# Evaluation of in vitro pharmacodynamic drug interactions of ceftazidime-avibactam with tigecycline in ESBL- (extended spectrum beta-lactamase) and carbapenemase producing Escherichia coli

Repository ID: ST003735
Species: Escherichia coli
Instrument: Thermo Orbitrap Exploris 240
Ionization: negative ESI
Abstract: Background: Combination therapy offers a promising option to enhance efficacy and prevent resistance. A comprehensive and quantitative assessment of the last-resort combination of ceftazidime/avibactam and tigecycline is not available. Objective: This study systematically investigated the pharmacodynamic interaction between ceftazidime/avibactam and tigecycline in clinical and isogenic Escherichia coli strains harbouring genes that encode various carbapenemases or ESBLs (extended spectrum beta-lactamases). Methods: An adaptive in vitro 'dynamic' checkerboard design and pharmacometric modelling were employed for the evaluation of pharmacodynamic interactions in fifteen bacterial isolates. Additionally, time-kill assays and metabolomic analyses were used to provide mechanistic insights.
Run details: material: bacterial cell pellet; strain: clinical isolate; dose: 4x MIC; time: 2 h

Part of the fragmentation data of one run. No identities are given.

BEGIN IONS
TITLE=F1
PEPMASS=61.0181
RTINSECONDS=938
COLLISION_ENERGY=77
61.018 100
END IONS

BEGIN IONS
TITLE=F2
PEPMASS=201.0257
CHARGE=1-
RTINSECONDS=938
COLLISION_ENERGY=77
59.014 100
157.035 9
161.839 6
201.025 6
END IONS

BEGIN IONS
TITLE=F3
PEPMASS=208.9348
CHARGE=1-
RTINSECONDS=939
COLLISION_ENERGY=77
52.908 92
74.994 85
79.871 86
87.075 100
END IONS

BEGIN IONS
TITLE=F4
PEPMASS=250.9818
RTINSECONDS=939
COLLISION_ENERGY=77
89.371 86
178.983 100
END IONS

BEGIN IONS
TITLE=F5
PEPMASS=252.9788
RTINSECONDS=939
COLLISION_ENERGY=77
55.880 100
81.805 93
END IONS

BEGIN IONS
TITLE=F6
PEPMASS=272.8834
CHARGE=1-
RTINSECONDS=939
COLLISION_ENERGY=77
83.451 4
99.926 27
116.929 100
272.885 10
END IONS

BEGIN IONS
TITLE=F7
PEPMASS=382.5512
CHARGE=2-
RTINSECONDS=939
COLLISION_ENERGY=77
121.954 23
133.720 25
134.048 100
158.925 31
209.836 28
335.804 29
END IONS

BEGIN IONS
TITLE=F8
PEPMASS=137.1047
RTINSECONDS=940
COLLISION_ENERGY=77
76.970 16
94.981 31
137.105 100
END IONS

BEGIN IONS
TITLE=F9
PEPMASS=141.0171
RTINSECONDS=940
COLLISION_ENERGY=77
59.014 100
141.018 1
END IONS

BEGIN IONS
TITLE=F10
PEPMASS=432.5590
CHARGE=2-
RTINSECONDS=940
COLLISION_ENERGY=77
134.047 100
151.747 72
169.270 67
252.678 71
397.047 70
449.460 67
END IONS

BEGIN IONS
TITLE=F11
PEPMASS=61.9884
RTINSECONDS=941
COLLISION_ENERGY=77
45.994 7
61.988 100
END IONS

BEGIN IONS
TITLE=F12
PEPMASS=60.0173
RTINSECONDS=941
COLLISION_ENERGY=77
60.017 100
END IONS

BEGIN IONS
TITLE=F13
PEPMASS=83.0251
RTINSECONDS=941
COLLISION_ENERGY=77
41.015 36
83.025 100
END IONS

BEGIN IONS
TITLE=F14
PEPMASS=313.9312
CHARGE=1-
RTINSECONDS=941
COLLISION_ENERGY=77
61.988 100
64.244 9
87.467 10
94.670 9
95.270 11
112.184 11
248.759 10
271.456 10
END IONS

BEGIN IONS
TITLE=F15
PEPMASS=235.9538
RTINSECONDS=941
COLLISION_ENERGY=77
59.014 100
170.040 51
198.183 35
233.775 37
END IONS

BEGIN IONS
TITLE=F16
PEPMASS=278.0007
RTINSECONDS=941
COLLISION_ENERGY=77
59.829 55
61.989 100
72.375 65
105.273 62
117.503 56
242.851 60
END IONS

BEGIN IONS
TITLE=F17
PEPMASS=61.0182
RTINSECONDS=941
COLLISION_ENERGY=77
60.993 1
61.018 100
END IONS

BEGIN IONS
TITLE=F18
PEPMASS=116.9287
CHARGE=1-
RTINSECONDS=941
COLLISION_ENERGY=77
73.030 9
73.900 2
99.926 31
116.929 100
END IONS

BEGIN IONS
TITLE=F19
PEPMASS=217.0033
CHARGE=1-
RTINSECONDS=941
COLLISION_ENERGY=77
59.014 100
64.095 4
69.637 5
92.768 5
140.224 5
174.993 33
END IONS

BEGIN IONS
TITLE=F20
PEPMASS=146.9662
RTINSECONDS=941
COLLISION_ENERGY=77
45.994 4
52.680 5
53.535 5
61.988 100
69.722 5
77.823 5
80.218 5
92.139 5
129.843 5
133.193 4
END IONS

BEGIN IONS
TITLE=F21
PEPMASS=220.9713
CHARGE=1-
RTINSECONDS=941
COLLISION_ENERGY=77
178.984 100
195.876 50
END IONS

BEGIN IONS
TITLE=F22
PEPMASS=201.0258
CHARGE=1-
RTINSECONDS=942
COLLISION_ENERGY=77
56.253 5
59.014 100
81.366 5
98.534 5
117.436 5
145.542 6
146.683 7
166.296 5
END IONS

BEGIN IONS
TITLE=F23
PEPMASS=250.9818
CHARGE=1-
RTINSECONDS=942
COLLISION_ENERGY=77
65.057 83
72.173 100
77.349 89
85.760 79
86.364 82
101.348 76
101.879 75
116.773 83
END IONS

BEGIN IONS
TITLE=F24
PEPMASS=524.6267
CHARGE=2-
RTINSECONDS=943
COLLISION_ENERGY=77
116.942 74
127.956 82
162.529 85
189.090 100
224.713 81
366.089 76
END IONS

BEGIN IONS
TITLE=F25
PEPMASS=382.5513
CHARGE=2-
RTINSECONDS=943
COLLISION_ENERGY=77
103.785 19
134.047 100
158.927 38
165.158 19
181.289 20
186.213 18
201.379 20
257.218 21
END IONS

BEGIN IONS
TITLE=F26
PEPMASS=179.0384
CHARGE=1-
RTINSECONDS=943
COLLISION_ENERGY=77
49.639 60
58.692 50
59.472 53
72.330 58
72.457 58
75.185 60
136.100 100
END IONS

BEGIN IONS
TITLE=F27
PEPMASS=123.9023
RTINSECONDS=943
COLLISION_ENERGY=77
60.542 8
94.030 15
104.528 9
123.902 100
END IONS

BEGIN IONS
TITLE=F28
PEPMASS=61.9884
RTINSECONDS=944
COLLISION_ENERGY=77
45.994 7
61.988 100
END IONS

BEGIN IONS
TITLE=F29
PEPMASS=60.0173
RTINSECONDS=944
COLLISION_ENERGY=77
60.017 100
END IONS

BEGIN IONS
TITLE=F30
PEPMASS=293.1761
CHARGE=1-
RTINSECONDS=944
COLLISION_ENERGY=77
177.095 8
220.146 50
221.155 100
236.106 67
265.775 8
274.882 13
END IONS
